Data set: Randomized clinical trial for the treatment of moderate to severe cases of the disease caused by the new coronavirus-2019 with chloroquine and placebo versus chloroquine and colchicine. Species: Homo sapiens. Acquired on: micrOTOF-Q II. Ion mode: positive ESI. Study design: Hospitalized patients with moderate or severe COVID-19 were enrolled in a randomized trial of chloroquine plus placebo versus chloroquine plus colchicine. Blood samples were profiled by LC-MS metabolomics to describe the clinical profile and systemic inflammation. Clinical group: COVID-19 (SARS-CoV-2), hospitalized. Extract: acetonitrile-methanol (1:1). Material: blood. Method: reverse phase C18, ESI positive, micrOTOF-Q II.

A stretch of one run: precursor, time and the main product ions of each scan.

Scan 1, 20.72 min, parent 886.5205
- high: 268.036 / 269.038 / 270.005 / 282.009 / 283.990 / 284.999 / 299.013 / 328.145 / 393.137 / 396.157 / 442.090 / 478.320 / 479.174 / 485.172 / 506.150 / 507.130 / 508.376 / 517.253 / 546.282 / 604.666 / 607.283 / 632.257 / 682.396 / 745.584 / 752.589 / 757.505 / 786.635 / 787.557 / 790.593 / 807.668 / 809.577 / 844.580 / 869.525 / 870.531 / 871.503 / 883.536

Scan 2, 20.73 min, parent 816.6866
- high: 807.588 / 808.576
- mid: 98.981 / 104.116 / 184.100 / 185.075 / 203.022 / 283.971 / 324.123 / 338.171 / 421.063 / 504.320 / 513.213 / 540.632 / 581.424 / 609.268 / 623.458 / 623.843 / 645.484 / 682.364 / 691.178 / 719.583 / 757.512 / 758.495 / 760.590 / 761.448 / 761.578 / 769.481 / 786.612 / 787.595 / 801.047 / 801.939 / 806.849 / 809.702 / 814.483

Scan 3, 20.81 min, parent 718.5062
- high: 718.508
- low: 98.978 / 104.102 / 124.998 / 184.071 / 263.089 / 269.178 / 283.248 / 310.203 / 323.162 / 359.254 / 370.309 / 463.326 / 503.309 / 505.336 / 529.969 / 541.150 / 541.371 / 550.354 / 573.245 / 575.500 / 576.584 / 579.019 / 579.507 / 582.383 / 602.187 / 611.324 / 620.381 / 621.531 / 630.406 / 634.241 / 653.194 / 663.378 / 699.379 / 715.570 / 716.585

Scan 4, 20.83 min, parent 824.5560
- high: 769.471 / 824.547
- mid: 124.997 / 135.121 / 141.071 / 184.079 / 260.002 / 288.212 / 363.995 / 420.197 / 447.290 / 478.332 / 480.335 / 502.328 / 550.296 / 550.427 / 563.046 / 578.213 / 593.315 / 603.517 / 623.486 / 624.515 / 624.898 / 645.457 / 766.476 / 768.050 / 786.594 / 791.542 / 809.554
- low: 492.242 / 499.322 / 507.229 / 619.818 / 634.416 / 642.535 / 822.172

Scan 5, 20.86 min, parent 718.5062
- high: 718.501
- low: 98.983 / 104.104 / 121.073 / 124.995 / 127.024 / 184.072 / 265.162 / 285.065 / 359.330 / 361.268 / 363.091 / 418.280 / 422.105 / 437.310 / 532.055 / 592.460 / 595.807 / 608.375 / 618.591 / 619.414 / 620.383 / 621.392 / 623.311 / 631.488 / 633.507 / 645.379 / 661.378 / 677.130 / 699.601 / 700.443 / 707.195 / 715.567 / 715.783 / 716.420 / 716.570

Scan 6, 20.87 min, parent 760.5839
- high: 623.496 / 760.579
- mid: 184.066 / 757.551 / 758.551
- low: 91.055 / 104.096 / 105.115 / 107.079 / 117.063 / 121.022 / 125.005 / 129.059 / 134.084 / 257.955 / 263.244 / 274.037 / 341.244 / 385.252 / 460.111 / 503.097 / 538.354 / 547.324 / 552.482 / 579.402 / 587.583 / 608.227 / 623.800 / 624.497 / 624.660 / 675.716 / 679.466 / 703.376 / 725.540 / 727.493 / 756.516

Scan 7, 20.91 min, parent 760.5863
- high: 623.498 / 760.582
- mid: 757.546 / 758.547
- low: 98.984 / 107.081 / 109.095 / 110.099 / 119.088 / 124.993 / 184.075 / 264.274 / 283.262 / 339.283 / 385.286 / 575.517 / 605.291 / 624.131 / 624.517 / 698.466

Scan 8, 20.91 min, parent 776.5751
- high: 776.571
- low: 104.102 / 124.998 / 184.075 / 185.072 / 289.015 / 299.223 / 300.244 / 307.249 / 310.057 / 340.138 / 342.010 / 380.181 / 390.270 / 558.895 / 564.277 / 578.247 / 619.334 / 635.620 / 639.557 / 640.606 / 718.479 / 719.553 / 720.386 / 720.604 / 735.597 / 737.492 / 739.889 / 742.326 / 746.029 / 746.594 / 756.797 / 758.542 / 759.560 / 761.482 / 766.578

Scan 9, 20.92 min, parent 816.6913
- high: 816.701
- mid: 106.122 / 107.093 / 125.003 / 186.081 / 267.994 / 281.042 / 284.006 / 285.298 / 307.161 / 363.235 / 368.378 / 391.189 / 425.092 / 434.358 / 486.839 / 489.155 / 502.327 / 506.369 / 550.264 / 579.290 / 593.978 / 605.191 / 652.589 / 662.469 / 680.109 / 734.555 / 759.395 / 787.589 / 798.649 / 800.548 / 801.033 / 807.586
- low: 682.386 / 772.364 / 806.598

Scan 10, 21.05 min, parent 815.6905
- high: 815.680
- mid: 104.104 / 124.994 / 185.070 / 322.053 / 332.152 / 523.231 / 550.314 / 806.557
- low: 106.068 / 184.094 / 283.984 / 327.064 / 337.262 / 388.049 / 413.258 / 478.347 / 510.175 / 511.124 / 525.729 / 534.522 / 551.476 / 576.223 / 603.596 / 717.493 / 766.445 / 774.397 / 794.402 / 797.416 / 798.606 / 798.741 / 800.563 / 801.542 / 810.576 / 811.135 / 812.595

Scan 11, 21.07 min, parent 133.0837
- high: 52.466
- mid: 115.102

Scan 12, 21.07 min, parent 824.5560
- high: 124.996 / 184.072 / 336.939 / 427.952 / 478.366 / 506.336 / 623.818 / 765.509 / 769.475 / 770.700 / 824.557
- mid: 256.079 / 264.282 / 322.907 / 347.004 / 409.246 / 479.329 / 493.236 / 495.969 / 540.229 / 548.242 / 571.232 / 578.310 / 603.552 / 614.802 / 622.954 / 623.510 / 645.486 / 766.507 / 771.627 / 788.646 / 807.848 / 809.487 / 809.792 / 819.955 / 822.594

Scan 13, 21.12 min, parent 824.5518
- high: 770.586 / 824.554
- mid: 146.979 / 184.059 / 305.978 / 345.068 / 359.079 / 458.005 / 494.199 / 506.365 / 533.564 / 546.370 / 550.332 / 551.307 / 553.518 / 569.274 / 598.159 / 603.509 / 646.604 / 735.557 / 741.472 / 747.253 / 756.577 / 763.347 / 765.487 / 766.479 / 803.318 / 809.561 / 820.016 / 821.009 / 822.745
- low: 598.619 / 768.894 / 771.458 / 805.305

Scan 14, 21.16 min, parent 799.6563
- high: 104.101 / 124.996 / 184.081 / 506.340 / 799.649
- mid: 109.098 / 146.931 / 287.092 / 306.090 / 403.448 / 443.238 / 479.297 / 502.361 / 507.367 / 522.448 / 526.436 / 530.536 / 532.409 / 551.231 / 551.500 / 551.644 / 590.343 / 598.481 / 618.538 / 744.592 / 746.073 / 759.514 / 782.693 / 786.435 / 788.813 / 796.869 / 797.045
- low: 478.322 / 561.920 / 591.521 / 797.542

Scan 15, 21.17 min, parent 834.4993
- high: 258.027 / 268.005 / 283.998 / 284.996 / 338.191 / 382.077 / 560.242
- mid: 102.085 / 282.023 / 285.995 / 320.251 / 322.010 / 324.019 / 501.726 / 502.325 / 514.250 / 517.382 / 551.508 / 552.506 / 554.688 / 570.333 / 575.501 / 578.225 / 581.254 / 597.433 / 619.427 / 620.288 / 652.615 / 654.577 / 679.463 / 734.542 / 780.517 / 791.594 / 813.673 / 818.498 / 818.772

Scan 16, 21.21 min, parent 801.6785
- high: 104.103 / 124.994 / 744.556 / 801.682
- mid: 135.110 / 184.108 / 270.918 / 384.161 / 388.787 / 503.324 / 506.195 / 550.333 / 562.283 / 619.552 / 624.523 / 627.641 / 648.930 / 705.537 / 719.158 / 729.888 / 754.007 / 759.422 / 760.440 / 778.542 / 785.883 / 786.618 / 787.025 / 787.559 / 798.687
- low: 318.328 / 587.589

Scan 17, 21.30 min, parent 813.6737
- high: 184.076 / 813.668
- mid: 104.102 / 124.993 / 796.581
- low: 86.091 / 264.273 / 266.986 / 288.998 / 357.343 / 385.177 / 389.252 / 395.928 / 431.221 / 432.359 / 502.367 / 509.306 / 522.238 / 551.492 / 578.603 / 604.520 / 607.998 / 629.703 / 630.559 / 633.484 / 756.524 / 787.043 / 797.065 / 798.634 / 800.551 / 802.795 / 808.583 / 809.591 / 809.869 / 811.629

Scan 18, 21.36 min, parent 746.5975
- high: 744.579 / 746.598
- mid: 124.997 / 605.532
- low: 98.981 / 104.104 / 115.070 / 166.061 / 184.078 / 267.180 / 283.995 / 308.299 / 313.304 / 359.161 / 369.337 / 390.264 / 391.274 / 462.312 / 508.292 / 547.292 / 590.877 / 606.550 / 607.375 / 627.198 / 666.394 / 682.487 / 709.482 / 719.406 / 727.555 / 728.554 / 729.551 / 743.594 / 744.945

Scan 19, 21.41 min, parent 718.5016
- high: 718.498
- low: 98.981 / 104.105 / 124.996 / 126.004 / 138.096 / 184.069 / 185.105 / 286.065 / 324.967 / 325.964 / 335.262 / 369.928 / 467.267 / 469.271 / 494.190 / 503.295 / 579.553 / 587.395 / 596.928 / 621.482 / 651.163 / 656.434 / 658.389 / 660.555 / 663.366 / 678.125 / 699.511 / 701.422 / 701.685 / 715.462 / 716.484

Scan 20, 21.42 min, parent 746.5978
- high: 744.578 / 746.596
- mid: 124.996
- low: 97.094 / 98.992 / 104.103 / 143.006 / 147.118 / 450.866 / 467.338 / 503.308 / 535.078 / 560.335 / 591.481 / 605.540 / 606.567 / 607.546 / 608.516 / 652.409 / 681.364 / 682.387 / 703.316 / 727.560 / 728.551 / 732.466 / 739.556 / 742.891 / 743.359 / 744.229

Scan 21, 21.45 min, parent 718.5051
- high: 718.503
- low: 86.088 / 87.094 / 98.979 / 125.002 / 184.073 / 282.266 / 303.168 / 306.126 / 356.335 / 392.284 / 398.195 / 413.443 / 433.093 / 498.395 / 502.796 / 509.473 / 531.394 / 537.398 / 568.263 / 576.485 / 577.485 / 593.318 / 622.890 / 632.395 / 633.760 / 648.655 / 662.403 / 702.339 / 702.504 / 705.458 / 715.006 / 715.534 / 715.879 / 716.233 / 716.550

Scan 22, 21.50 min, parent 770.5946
- high: 770.597
- low: 98.986 / 104.100 / 125.002 / 184.069 / 284.010 / 292.246 / 296.021 / 311.299 / 342.298 / 409.652 / 432.781 / 441.246 / 498.288 / 498.389 / 563.511 / 613.459 / 625.341 / 627.508 / 627.639 / 628.525 / 678.302 / 693.335 / 713.426 / 735.584 / 741.489 / 753.518 / 756.561 / 757.515 / 759.628 / 760.595 / 767.357 / 767.563 / 768.160 / 768.588 / 768.805

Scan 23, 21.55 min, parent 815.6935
- high: 760.582 / 815.687
- mid: 184.073 / 761.572
- low: 104.104 / 105.099 / 265.259 / 281.075 / 447.322 / 483.349 / 492.376 / 532.368 / 577.348 / 577.508 / 590.281 / 597.944 / 603.500 / 630.331 / 630.515 / 641.535 / 651.436 / 679.468 / 717.486 / 734.502 / 758.205 / 760.117 / 760.924 / 761.175 / 772.177 / 786.560 / 786.771 / 787.572 / 800.557 / 802.239 / 808.772 / 809.183

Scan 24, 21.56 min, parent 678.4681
- high: 678.466
- mid: 124.996
- low: 86.087 / 98.975 / 104.100 / 184.066 / 279.079 / 282.271 / 308.271 / 350.197 / 412.379 / 440.121 / 465.435 / 481.295 / 495.392 / 496.767 / 500.813 / 539.385 / 567.921 / 585.991 / 617.405 / 620.520 / 632.415 / 646.409 / 647.405 / 659.489 / 661.428 / 662.394 / 674.788 / 674.915 / 675.272 / 675.519 / 675.658 / 676.325 / 676.479 / 676.889

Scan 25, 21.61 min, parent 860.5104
- high: 283.992 / 284.999 / 285.987 / 504.337
- mid: 98.974 / 109.096 / 263.926 / 268.006 / 268.083 / 283.012 / 323.037 / 324.151 / 478.323 / 488.194 / 491.183 / 495.376 / 496.233 / 506.247 / 546.071 / 558.555 / 563.251 / 564.420 / 575.274 / 579.706 / 580.254 / 607.283 / 661.013 / 663.490 / 760.587 / 761.578 / 804.644 / 806.518 / 816.453 / 835.551 / 841.618 / 843.583

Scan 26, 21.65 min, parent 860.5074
- high: 283.996 / 286.008 / 578.536
- mid: 97.094 / 262.005 / 268.005 / 273.002 / 310.041 / 321.988 / 334.150 / 368.094 / 385.102 / 419.264 / 434.276 / 464.164 / 479.322 / 491.254 / 494.201 / 496.235 / 504.254 / 551.355 / 560.258 / 565.557 / 575.499 / 577.333 / 603.369 / 625.189 / 680.484 / 700.415 / 726.549 / 760.598 / 761.561 / 765.447 / 808.575 / 843.510 / 845.492

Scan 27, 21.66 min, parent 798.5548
- high: 798.545
- mid: 124.997 / 184.074 / 507.361 / 739.432 / 740.473
- low: 95.081 / 96.085 / 121.096 / 162.964 / 341.013 / 395.358 / 441.173 / 455.197 / 469.291 / 478.311 / 479.330 / 502.326 / 504.331 / 505.241 / 522.247 / 551.788 / 618.533 / 652.870 / 696.555 / 722.454 / 741.491 / 749.516 / 750.466 / 762.521 / 780.482 / 782.619 / 784.576 / 786.596 / 794.205 / 796.522

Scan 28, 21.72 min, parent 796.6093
- high: 796.619
- mid: 86.089 / 95.077 / 98.976 / 125.001 / 184.091 / 264.258 / 327.263 / 379.281 / 408.110 / 416.417 / 478.306 / 493.385 / 507.265 / 614.484 / 739.471 / 740.471 / 761.563 / 763.698 / 766.800 / 778.471 / 783.542 / 786.566
- low: 476.161 / 504.342 / 543.544 / 599.559 / 615.467 / 617.481 / 630.545 / 645.474 / 683.408 / 738.528 / 752.652 / 760.628 / 782.582

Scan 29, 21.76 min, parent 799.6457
- high: 125.003 / 184.068 / 799.640
- mid: 104.100 / 266.987 / 353.088 / 478.319 / 502.318 / 504.299 / 519.379 / 577.509 / 578.490 / 725.557 / 740.487 / 742.490 / 762.586 / 770.603 / 782.668 / 783.653 / 784.598 / 785.512 / 789.603 / 795.227
- low: 147.829 / 284.005 / 479.410 / 547.268 / 598.561 / 744.521 / 751.350 / 756.799 / 783.796 / 784.834 / 785.821 / 794.606 / 796.591

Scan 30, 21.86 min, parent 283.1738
- high: 112.020 / 117.050 / 118.059
- mid: 125.054 / 146.194 / 257.074

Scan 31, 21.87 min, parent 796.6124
- high: 796.607
- mid: 86.105 / 94.056 / 98.979 / 104.098 / 107.077 / 184.074 / 492.715 / 577.539 / 739.450 / 740.466 / 741.476 / 746.455 / 760.598 / 761.552 / 782.548 / 783.591
- low: 91.051 / 121.100 / 124.990 / 344.063 / 478.330 / 481.329 / 498.224 / 502.345 / 510.376 / 600.569 / 620.631 / 629.558 / 638.570 / 652.609 / 693.193 / 712.320 / 743.483 / 781.661 / 793.056

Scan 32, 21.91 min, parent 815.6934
- high: 760.569 / 815.696
- mid: 124.993 / 184.083 / 761.574
- low: 105.103 / 125.998 / 322.987 / 392.370 / 424.727 / 453.363 / 467.376 / 488.237 / 559.281 / 577.502 / 653.355 / 656.581 / 711.399 / 716.349 / 757.529 / 759.596 / 759.919 / 760.201 / 760.859 / 762.136 / 766.731 / 778.099 / 783.561 / 796.940 / 798.652 / 801.610 / 806.514 / 810.595 / 811.590 / 812.994

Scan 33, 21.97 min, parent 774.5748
- high: 774.567
- low: 104.112 / 184.075 / 262.726 / 307.270 / 364.951 / 387.294 / 387.866 / 400.755 / 478.292 / 514.370 / 587.400 / 594.441 / 634.549 / 677.458 / 686.433 / 712.490 / 713.494 / 718.192 / 719.459 / 723.316 / 770.127 / 770.350 / 770.533 / 771.393 / 772.126 / 772.645

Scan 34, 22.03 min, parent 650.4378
- high: 650.437
- low: 98.975 / 104.103 / 125.002 / 157.098 / 160.134 / 184.077 / 288.113 / 292.247 / 297.314 / 309.262 / 311.295 / 323.134 / 357.345 / 412.215 / 469.304 / 551.324 / 555.256 / 633.382 / 633.640 / 645.065 / 645.201 / 647.113 / 648.199 / 648.479

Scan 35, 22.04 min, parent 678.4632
- high: 678.466
- low: 87.952 / 98.981 / 124.996 / 184.070 / 237.857 / 309.293 / 319.341 / 330.178 / 343.249 / 347.836 / 352.065 / 353.929 / 443.205 / 582.403 / 593.371 / 607.393 / 617.434 / 624.350 / 635.790 / 636.411 / 649.607 / 661.437 / 661.821 / 662.407 / 674.601 / 674.776 / 675.523 / 675.958 / 676.460

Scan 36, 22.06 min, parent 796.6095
- high: 124.993 / 184.073 / 739.480 / 782.559
- mid: 98.978 / 99.072 / 109.123 / 146.974 / 390.355 / 408.826 / 412.286 / 451.866 / 465.250 / 494.522 / 498.806 / 526.311 / 528.250 / 545.198 / 549.307 / 554.358 / 577.514 / 577.674 / 656.293 / 728.669 / 740.496 / 760.581 / 775.562 / 781.626 / 782.734 / 783.597 / 794.274 / 794.535

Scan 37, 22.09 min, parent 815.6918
- high: 760.578
- mid: 184.078 / 761.575
- low: 313.264 / 326.667 / 350.379 / 363.985 / 366.179 / 407.313 / 423.301 / 438.138 / 468.467 / 478.325 / 487.874 / 505.385 / 526.521 / 677.538 / 686.433 / 699.753 / 742.668 / 759.551 / 759.780 / 760.841 / 761.927 / 762.564 / 775.476 / 782.551 / 783.327 / 783.559 / 784.559 / 796.543 / 797.690 / 799.543 / 800.672 / 804.562

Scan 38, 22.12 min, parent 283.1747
- high: 99.002 / 108.073 / 113.025 / 119.070 / 177.028 / 196.051 / 206.065 / 257.069 / 267.238
- mid: 181.952 / 280.981 / 281.111

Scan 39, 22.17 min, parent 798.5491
- high: 798.544
- mid: 184.068 / 739.458 / 740.463
- low: 77.002 / 95.077 / 104.100 / 107.076 / 125.003 / 127.026 / 283.245 / 464.375 / 478.321 / 504.327 / 526.317 / 543.430 / 556.400 / 599.503 / 600.618 / 601.535 / 613.549 / 616.750 / 660.439 / 687.319 / 720.413 / 736.511 / 741.461 / 750.373 / 754.441 / 771.732 / 781.554 / 782.597 / 784.593 / 791.998 / 794.551 / 796.529

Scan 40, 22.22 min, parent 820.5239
- high: 820.527
- mid: 761.448 / 762.451 / 763.448
- low: 104.108 / 162.951 / 284.011 / 335.141 / 439.085 / 461.350 / 484.976 / 496.436 / 526.310 / 583.594 / 599.493 / 625.492 / 629.540 / 638.428 / 639.494 / 652.604 / 659.356 / 672.428 / 679.484 / 692.420 / 718.383 / 738.365 / 749.469 / 755.367 / 761.245 / 763.607 / 764.623 / 765.531 / 766.492 / 786.524 / 806.463 / 817.956
